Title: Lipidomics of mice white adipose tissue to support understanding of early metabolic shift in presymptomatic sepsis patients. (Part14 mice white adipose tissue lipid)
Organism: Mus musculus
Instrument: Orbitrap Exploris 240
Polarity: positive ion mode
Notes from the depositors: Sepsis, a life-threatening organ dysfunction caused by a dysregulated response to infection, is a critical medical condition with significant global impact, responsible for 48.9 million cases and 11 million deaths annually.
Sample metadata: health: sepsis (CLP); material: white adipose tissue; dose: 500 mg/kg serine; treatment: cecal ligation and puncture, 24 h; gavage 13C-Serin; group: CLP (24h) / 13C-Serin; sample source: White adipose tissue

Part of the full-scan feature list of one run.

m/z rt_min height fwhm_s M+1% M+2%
968.260 5.87 1.1e6 6 84 76
954.244 5.87 3.3e5 6 81 87
787.065 5.88 2.9e5 9 88 -
525.046 5.89 2.5e5 9 - -
689.559 5.91 9.8e5 7 42 10
371.101 5.91 9.0e5 7 29 19
654.247 5.92 6.5e5 5 58 42
517.903 5.93 6.0e5 7 60 -
1034.797 5.94 1.9e5 7 85 -
878.575 5.95 2.6e5 7 50 19
424.331 5.95 1.9e5 6 27 -
402.349 5.96 6.9e5 7 34 6
762.180 6.00 2.2e6 6 69 55
385.347 6.00 6.6e5 5 29 -
804.225 6.00 1.9e5 6 - -
790.212 6.02 6.4e5 6 79 58
760.512 6.02 3.0e5 7 54 24
593.158 6.03 1.1e6 6 55 39
758.560 6.03 8.2e5 16 - -
702.214 6.13 2.5e6 5 65 52
687.185 6.13 8.3e5 5 - -
788.522 6.13 7.9e5 7 - -
595.136 6.13 7.8e5 5 62 -
724.144 6.13 3.1e5 4 - -
446.371 6.13 2.5e5 7 - -
731.245 6.13 2.2e5 3 - -
685.187 6.14 1.2e6 5 - -
780.554 6.14 1.1e6 8 53 -
686.186 6.14 9.9e5 6 - -
239.149 6.14 2.4e5 4 - -
786.528 6.17 5.1e5 4 - -
877.261 6.18 1.9e6 7 - -
445.120 6.18 7.6e5 10 - -
212.810 6.18 6.1e5 6 - -
429.088 6.18 5.8e5 8 - -
852.358 6.19 2.4e6 6 56 -
299.062 6.19 2.1e6 6 - -
359.029 6.19 1.3e6 6 - -
891.277 6.19 1.1e6 6 - -
857.203 6.19 1.1e6 5 46 -
268.978 6.19 1.0e6 6 - -
285.009 6.19 9.7e5 6 - -
225.043 6.19 8.4e5 5 - -
360.362 6.19 6.8e5 30 - -
212.816 6.19 6.8e5 6 - -
835.228 6.19 5.8e5 6 - -
213.065 6.19 5.6e5 6 - -
389.397 6.19 5.5e5 11 - -
852.165 6.20 1.7e6 6 51 -
371.101 6.20 1.1e6 6 36 -
238.099 6.20 8.6e5 41 - -
308.026 6.20 5.0e5 7 - -
203.086 6.21 2.5e6 5 - -
864.266 6.21 1.9e6 6 76 71
212.566 6.21 8.8e5 6 - -
227.450 6.21 6.0e5 7 - -
223.064 6.21 5.1e5 7 - -
212.560 6.22 5.6e5 8 - -
912.199 6.23 4.5e5 7 - -
564.251 6.27 7.2e5 5 53 39
728.534 6.28 2.6e5 3 - -
704.520 6.28 2.2e5 2 - -
582.473 6.29 1.5e6 6 39 -
609.189 6.29 2.3e5 5 57 69
654.247 6.30 1.8e5 5 - -
427.357 6.31 3.1e5 6 - -
428.364 6.32 4.2e5 7 - -
707.169 6.33 4.6e5 7 61 43
744.260 6.34 1.3e6 7 65 50
759.277 6.34 1.8e5 7 - -
685.187 6.35 2.5e6 7 67 52
595.137 6.35 2.2e6 7 58 40
723.143 6.35 1.3e6 7 68 55
578.478 6.35 5.0e5 7 43 -
563.074 6.35 2.4e5 7 42 36
554.176 6.35 2.1e5 84 - -
758.276 6.35 2.1e5 7 - -
579.106 6.36 2.0e5 7 57 -
583.434 6.38 2.4e5 7 55 -
727.140 6.38 2.0e5 6 - -
836.199 6.39 1.6e6 7 76 69
913.198 6.39 5.2e5 6 80 47
819.171 6.39 3.3e5 6 - -
820.173 6.39 3.0e5 6 66 43
968.261 6.39 2.3e5 7 81 77
739.526 6.39 1.9e5 5 - -
740.548 6.40 6.6e5 6 48 11
804.551 6.40 6.4e5 8 53 -
912.197 6.40 5.5e5 7 - -
681.471 6.40 4.6e5 5 47 -
866.523 6.40 2.0e5 9 - -
864.228 6.41 4.6e5 6 75 59
768.551 6.41 3.1e5 8 60 37
726.530 6.42 1.2e6 6 53 -
450.431 6.42 6.8e5 5 30 -
940.229 6.42 2.5e5 5 69 64
714.507 6.46 7.7e5 7 46 15
560.903 6.47 3.3e5 7 73 -
522.150 6.51 4.7e5 7 50 31
654.247 6.51 1.8e5 8 57 57
626.216 6.52 1.9e6 10 60 40
760.199 6.52 3.4e5 7 78 57
629.218 6.53 3.0e5 9 35 -
892.258 6.54 2.1e5 7 77 60
839.198 6.56 5.2e5 7 - -
475.004 6.58 1.9e5 6 - -
651.145 6.59 5.4e5 6 66 51
580.106 6.59 3.3e5 5 50 -
685.187 6.60 1.7e6 6 67 53
758.276 6.60 1.0e6 7 73 48
563.075 6.60 5.9e5 6 46 37
728.230 6.60 5.5e5 6 66 -
579.106 6.60 4.6e5 6 - -
655.194 6.60 2.1e5 6 56 48
716.229 6.61 7.8e5 6 63 55
660.493 6.62 2.6e5 9 - -
764.522 6.64 8.4e5 16 50 -
689.184 6.64 2.1e5 7 - -
376.396 6.65 6.1e5 4 28 -
659.491 6.66 5.7e5 8 90 -
282.905 6.66 2.5e5 35 - -
968.259 6.66 2.4e5 9 - -
742.562 6.67 1.9e6 6 40 -
439.997 6.67 2.1e5 9 97 -
741.556 6.67 2.0e5 6 - -
832.585 6.68 1.1e6 14 58 17
794.570 6.68 3.9e5 9 52 -
758.582 6.68 3.8e5 5 - -
786.530 6.68 2.7e5 8 - -
780.510 6.68 2.5e5 6 43 -
816.590 6.68 2.5e5 8 51 32
569.541 6.68 2.4e5 5 - -
590.478 6.68 1.9e5 5 - -
682.598 6.68 1.8e5 10 - -
756.554 6.69 2.6e6 8 45 -
798.528 6.69 4.0e5 7 52 -
882.600 6.69 2.9e5 7 62 25
790.537 6.70 9.1e5 5 45 -
812.544 6.70 3.2e5 7 50 -
371.241 6.70 3.0e5 14 - -
786.603 6.70 1.9e5 5 - -
858.600 6.72 4.1e5 6 58 -
331.248 6.72 2.9e5 9 22 -
654.567 6.72 2.6e5 9 49 -
766.530 6.72 1.9e5 10 - -
746.514 6.72 1.9e5 7 52 -
785.579 6.72 1.9e5 9 - -
371.264 6.73 1.2e6 4 51 -
730.536 6.73 5.0e5 7 44 -
652.551 6.73 3.1e5 7 42 -
626.536 6.73 2.8e5 6 46 -
716.558 6.73 2.5e5 9 43 -
1000.269 6.73 2.3e5 8 - -
722.548 6.74 1.2e6 4 84 -
766.574 6.74 4.7e5 6 46 -
731.538 6.74 3.5e5 3 - -
1002.267 6.74 2.8e5 7 47 -
730.030 6.74 2.6e5 4 - -
391.778 6.74 1.8e5 3 - -
578.478 6.76 1.2e6 6 36 10
696.497 6.76 2.4e5 5 58 -
236.168 6.76 2.1e5 13 - -
283.175 6.76 2.0e5 24 - -
768.553 6.76 1.9e5 6 - -
1001.269 6.77 2.7e5 7 - -
1081.816 6.77 2.6e5 3 - -
787.528 6.78 5.7e5 9 50 -
1406.144 6.78 5.7e5 3 81 56
583.433 6.78 4.2e5 5 46 -
802.491 6.78 3.3e5 7 - -
685.566 6.78 2.5e5 4 38 -
841.526 6.78 2.0e5 7 54 -
599.407 6.78 2.0e5 6 - -
203.086 6.79 3.3e5 9 - -
912.197 6.80 6.5e5 15 - -
836.199 6.80 5.5e5 7 73 58
915.196 6.80 2.6e5 23 - -
855.513 6.80 2.6e5 7 - -
864.228 6.81 2.4e5 5 78 56
803.497 6.81 2.2e5 7 - -
870.480 6.81 2.1e5 8 66 -
640.232 6.83 3.1e5 6 59 47
829.554 6.83 2.9e5 8 60 24
828.551 6.87 6.7e5 7 - -
913.198 6.88 5.3e5 15 81 -
790.576 6.88 2.0e5 8 69 -
968.259 6.89 3.3e5 9 81 69
910.217 6.89 2.0e5 17 81 -
940.227 6.90 3.4e5 13 83 69
770.570 6.91 4.9e5 15 57 19
772.527 6.91 4.5e5 7 52 25
438.347 6.92 2.2e5 7 32 -
416.365 6.93 1.1e6 6 31 5
433.368 6.93 1.9e5 5 33 -
760.199 6.99 1.9e5 7 - -
604.494 7.01 1.0e6 7 41 9
609.449 7.02 4.3e5 7 46 13
625.423 7.02 3.4e5 7 37 13
632.525 7.02 2.3e5 7 41 -
986.216 7.02 2.0e5 13 84 -
988.215 7.05 2.0e5 11 - -
737.641 7.06 2.7e5 8 - -
832.585 7.09 2.4e6 11 53 17
592.494 7.10 1.3e6 7 40 10
597.449 7.10 6.2e5 7 45 12
613.423 7.10 4.4e5 7 31 11
634.541 7.10 1.8e5 7 54 -
620.525 7.11 4.5e5 6 43 -
659.490 7.12 2.0e5 9 - -
858.526 7.13 3.8e5 10 62 -
729.590 7.15 8.0e5 9 51 13
874.491 7.15 2.4e5 9 51 -
792.591 7.16 5.7e5 9 47 15
858.600 7.19 3.0e5 9 49 24
616.463 7.19 1.8e5 47 - -
771.273 7.21 2.9e5 7 - -
758.277 7.21 2.4e5 7 42 34
800.323 7.22 1.0e6 7 69 54
765.191 7.22 3.1e5 7 68 51
785.286 7.22 2.5e5 7 - -
429.089 7.22 2.3e5 7 46 -
667.176 7.23 8.2e5 7 66 50
786.310 7.23 5.1e5 7 59 58
355.070 7.23 2.3e5 6 - -
790.247 7.24 4.8e5 7 77 66
836.199 7.24 2.3e5 8 80 46
766.574 7.24 2.1e5 8 - -
760.199 7.26 7.9e5 6 63 54
430.379 7.26 6.7e5 7 27 -
429.373 7.27 7.1e5 9 - -
454.462 7.28 3.0e5 9 - -
906.315 7.32 2.5e5 8 61 58
889.572 7.32 2.1e5 7 - -
909.546 7.34 8.4e5 7 45 19
925.513 7.34 4.5e5 7 61 -
887.564 7.35 1.4e6 7 51 -
627.535 7.35 8.3e5 7 42 11
1002.269 7.35 1.9e5 7 53 -
658.541 7.36 9.8e5 5 34 -
930.606 7.36 2.1e5 5 54 -
635.465 7.37 1.4e6 7 43 -
672.559 7.37 3.4e5 7 51 -
630.510 7.38 2.2e6 6 42 10
651.438 7.38 1.1e6 5 45 14
754.536 7.38 3.1e5 7 42 -
820.526 7.39 6.5e5 6 56 24
866.524 7.39 4.7e5 8 53 -
858.599 7.39 4.5e5 7 46 -
762.528 7.39 3.4e5 9 - -
862.288 7.39 2.1e5 7 66 83
840.624 7.39 2.1e5 6 80 -
786.504 7.40 3.9e5 6 39 -
872.538 7.40 2.0e5 7 40 -
410.762 7.42 2.7e5 7 71 -
236.168 7.42 2.0e5 11 - -
763.530 7.43 2.2e5 10 - -
768.591 7.45 9.3e5 10 57 14
748.527 7.47 1.1e6 8 52 15
722.513 7.48 3.0e5 9 41 -
559.433 7.49 2.4e6 7 36 8
742.575 7.49 2.2e5 14 - -
575.407 7.50 1.5e6 8 40 12
582.510 7.50 7.0e5 7 40 8
596.526 7.50 4.5e5 7 41 -
659.527 7.51 2.6e5 8 48 -
519.441 7.51 2.5e5 7 42 -
865.651 7.51 1.9e5 9 - -
257.211 7.53 2.1e5 7 - -
816.263 7.56 1.4e6 7 69 -
894.278 7.57 1.8e6 7 77 -
857.184 7.57 9.0e5 7 75 69
873.160 7.57 8.9e5 7 73 66
897.277 7.57 5.9e5 9 - -
819.262 7.57 4.2e5 7 - -
820.193 7.57 3.1e5 7 47 -
688.217 7.57 2.2e5 10 - -
767.563 7.57 2.1e5 5 - -
788.233 7.58 2.7e5 7 71 73
702.493 7.58 2.1e5 8 69 -
864.229 7.59 5.3e5 5 87 83
879.243 7.59 3.5e5 7 - -
878.242 7.59 3.3e5 7 - -
893.257 7.59 2.9e5 7 - -
817.193 7.60 9.3e5 8 - -
818.194 7.60 8.4e5 8 83 -
837.200 7.60 6.8e5 7 81 47
609.593 7.60 6.8e5 6 41 14
686.220 7.60 3.6e5 9 67 -
898.276 7.60 3.2e5 7 41 -
766.562 7.60 2.9e5 8 - -
856.227 7.61 1.3e6 8 34 13
558.486 7.61 9.4e5 7 38 -
836.199 7.61 7.8e5 7 - -
536.504 7.62 2.4e6 7 41 13
518.493 7.62 1.5e6 6 40 13
625.422 7.62 4.9e5 7 47 -
880.590 7.62 4.7e5 8 55 -
609.449 7.62 4.3e5 7 63 -
727.572 7.62 2.2e5 10 - -
850.492 7.62 2.2e5 7 - -
708.601 7.62 2.1e5 8 - -
604.493 7.63 7.0e5 8 51 -
632.523 7.63 2.8e5 6 - -
658.541 7.63 1.9e5 8 - -
830.568 7.64 1.0e6 6 51 -
700.573 7.64 8.5e5 7 42 34
635.465 7.64 4.4e5 9 - -
834.529 7.64 3.5e5 8 70 -
614.484 7.64 2.7e5 8 - -
907.514 7.64 2.1e5 5 - -
722.553 7.66 6.1e5 6 56 -
788.544 7.66 4.2e5 4 41 -
574.460 7.66 2.5e5 7 - -
572.436 7.66 1.9e5 10 - -
651.440 7.67 4.6e5 7 65 -
636.470 7.67 3.0e5 5 - -
227.451 7.67 2.2e5 9 - -
917.545 7.68 6.0e5 8 61 -
798.530 7.68 5.2e5 7 - -
910.511 7.68 5.2e5 8 52 -
821.278 7.68 4.2e5 8 - -
838.511 7.68 3.9e5 7 - -
846.540 7.68 3.4e5 5 - -
892.540 7.68 2.7e5 23 - -
832.576 7.68 2.7e5 6 - -
630.509 7.69 1.2e6 6 37 -
669.155 7.69 1.1e6 8 58 57
203.086 7.69 7.0e5 8 - -
985.530 7.69 4.1e5 7 - -
975.501 7.69 3.2e5 7 - -
1156.829 7.69 2.4e5 6 - -
803.249 7.69 2.1e5 5 - -
570.457 7.69 2.0e5 10 - -
452.395 7.69 1.9e5 13 - -
759.644 7.70 1.4e6 6 - -
781.187 7.70 7.7e5 7 71 49
848.543 7.70 6.9e5 7 - -
769.557 7.70 4.5e5 7 108 -
865.530 7.70 4.4e5 7 64 -
1148.840 7.70 3.1e5 4 - -
1182.830 7.70 3.0e5 5 106 -
878.520 7.70 2.8e5 10 - -
258.098 7.70 2.7e5 15 - -
759.224 7.70 2.4e5 8 - -
802.605 7.70 2.3e5 5 - -
972.484 7.70 2.2e5 7 - -
832.496 7.70 2.1e5 12 - -
354.285 7.70 2.0e5 19 - -
790.575 7.71 2.5e6 8 50 16
818.277 7.71 1.5e6 8 62 44
835.604 7.71 8.6e5 10 36 -
777.541 7.71 8.1e5 6 101 -
398.762 7.71 6.1e5 8 54 -
817.622 7.71 5.1e5 8 34 -
942.527 7.71 4.7e5 8 - -
831.658 7.71 4.4e5 7 52 -
782.234 7.71 2.9e5 7 - -
811.539 7.71 2.8e5 8 93 -
822.279 7.71 2.5e5 5 - -
720.551 7.71 2.4e5 9 - -
978.497 7.71 2.3e5 10 - -
596.224 7.71 2.2e5 12 - -
496.421 7.71 2.1e5 39 - -
797.161 7.72 7.7e5 8 60 53
914.529 7.72 5.7e5 8 71 -
781.055 7.72 5.6e5 6 - -
816.622 7.72 4.5e5 8 - -
222.112 7.72 2.3e5 108 - -
864.522 7.72 2.1e5 6 - -
842.522 7.73 1.1e6 10 51 -
849.545 7.73 2.7e5 10 - -
833.293 7.73 2.4e5 5 - -
704.210 7.73 2.3e5 3 - -
838.559 7.75 7.2e5 8 67 20
760.461 7.75 2.1e5 18 - -
690.507 7.80 3.0e5 10 - -
691.511 7.80 2.2e5 7 - -
685.481 7.83 3.0e5 9 40 -
701.454 7.83 2.0e5 10 - -
680.525 7.84 5.5e5 9 56 -
724.528 7.84 4.1e5 9 47 -
445.367 7.87 1.3e6 12 36 -
728.266 7.88 7.3e5 6 - -
729.267 7.88 6.2e5 6 - -
708.555 7.88 1.9e5 9 53 -
608.526 7.90 9.4e5 12 40 11
730.264 7.90 4.7e5 6 35 -
489.430 7.91 6.2e5 10 34 -
908.294 7.91 3.6e5 8 92 86
894.277 7.91 2.1e5 8 76 69
968.258 7.91 2.0e5 6 95 73
717.590 7.92 6.3e5 10 55 -
880.262 7.92 3.6e5 7 86 80
536.504 7.92 2.6e5 7 - -
503.470 7.92 2.5e5 11 45 -
411.770 7.92 2.3e5 10 79 -
611.464 7.92 1.8e5 6 - -
468.336 7.93 1.9e6 8 30 8
488.434 7.93 8.3e5 11 - -
881.735 7.93 7.8e5 6 67 24
